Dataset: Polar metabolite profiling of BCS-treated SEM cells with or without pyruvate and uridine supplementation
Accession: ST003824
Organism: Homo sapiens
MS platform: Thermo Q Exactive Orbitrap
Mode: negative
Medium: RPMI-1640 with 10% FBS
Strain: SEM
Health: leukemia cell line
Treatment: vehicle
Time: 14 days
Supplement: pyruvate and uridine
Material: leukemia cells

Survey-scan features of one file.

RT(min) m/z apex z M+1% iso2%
18.01 686.781 3.9e5 - - -
18.01 779.763 2.7e5 - - -
18.01 288.887 1.5e5 - - -
18.01 84.991 1.5e5 - - -
18.01 73.978 1.5e5 - - -
18.01 218.968 1.4e5 - - -
18.01 600.817 1.4e5 - - -
18.01 102.990 1.3e5 - - -
18.01 293.919 1.1e5 - - -
18.01 87.974 1.0e5 - - -
18.01 697.108 9.4e4 - - -
18.03 408.884 2.8e5 - - -
18.03 408.857 6.2e4 - - -
18.03 758.759 1.3e6 - - -
18.03 189.943 9.3e5 - - -
18.03 970.688 7.7e5 - - -
18.03 402.884 6.9e5 - - -
18.03 767.418 6.6e5 - - -
18.03 838.063 6.4e5 - - -
18.03 860.053 5.7e5 - - -
18.03 560.317 5.7e5 - - -
18.03 91.639 4.6e5 - - -
18.03 898.210 4.4e5 - - -
18.03 567.831 3.5e5 - - -
18.03 673.799 3.3e5 - - -
18.03 932.699 3.0e5 - - -
18.03 812.748 3.0e5 - - -
18.03 176.976 2.9e5 - - -
18.03 825.063 2.7e5 - - -
18.03 696.774 2.6e5 - - -
18.03 188.930 2.6e5 - - -
18.03 244.963 2.5e5 - - -
18.03 951.195 2.5e5 - - -
18.03 270.929 2.4e5 - - -
18.03 103.413 2.0e5 - - -
18.03 628.830 2.0e5 - - -
18.03 767.751 1.9e5 - - -
18.03 574.820 1.9e5 - - -
18.03 91.638 1.8e5 - - -
18.03 70.313 1.6e5 - - -
18.03 377.910 1.6e5 - - -
18.03 100.002 1.4e5 - - -
18.03 297.914 1.4e5 - - -
18.03 82.087 1.3e5 - - -
18.03 354.860 1.1e5 - - -
18.03 73.727 1.0e5 - - -
18.03 98.025 9.6e4 - - -
18.03 83.726 9.4e4 - - -
18.03 282.940 8.4e4 - - -
18.03 359.891 7.6e4 - - -
18.05 256.927 1.2e6 - - -
18.05 686.281 6.3e5 - - -
18.05 633.297 5.6e5 - - -
18.05 468.855 5.5e5 - - -
18.05 309.951 4.0e5 - - -
18.05 343.897 3.4e5 - - -
18.05 620.815 2.2e5 - - -
18.05 489.853 7.5e4 - - -
18.06 368.384 1.2e6 2 62 -
18.06 82.975 1.0e6 - - -
18.06 522.863 9.1e5 - - -
18.06 950.693 7.6e5 - - -
18.06 269.958 6.7e5 - - -
18.06 719.266 6.6e5 2 117 -
18.06 277.925 6.6e5 - - -
18.06 666.282 6.5e5 - - -
18.06 739.261 5.6e5 2 75 -
18.06 732.094 5.4e5 - - -
18.06 484.850 5.4e5 - - -
18.06 588.836 5.1e5 - - -
18.06 683.444 4.5e5 - - -
18.06 190.943 4.3e5 - - -
18.06 845.229 4.2e5 2 58 -
18.06 295.405 3.6e5 - - -
18.06 931.195 3.0e5 - - -
18.06 706.784 2.8e5 - - -
18.06 134.973 2.5e5 - - -
18.06 449.861 2.3e5 - - -
18.06 156.955 2.1e5 - - -
18.06 966.016 1.9e5 - - -
18.06 388.887 1.7e5 - - -
18.06 483.874 1.4e5 - - -
18.06 646.791 1.3e5 - - -
18.06 85.752 1.2e5 - - -
18.06 400.653 1.2e5 - - -
18.06 100.219 1.1e5 - - -
18.06 277.144 1.0e5 - - -
18.06 684.112 1.0e5 - - -
18.06 225.968 7.1e4 - - -
18.08 580.313 1.9e5 - - -
18.08 692.786 1.8e5 - - -
18.08 417.861 6.2e4 - - -
18.08 908.711 1.2e6 1 10 -
18.08 864.724 9.1e5 1 25 -
18.08 336.901 9.1e5 - - -
18.08 802.740 8.5e5 - - -
18.08 164.964 6.3e5 - - -
18.08 171.960 4.6e5 - - -
18.08 548.828 4.4e5 - - -
18.08 759.765 4.3e5 - - -
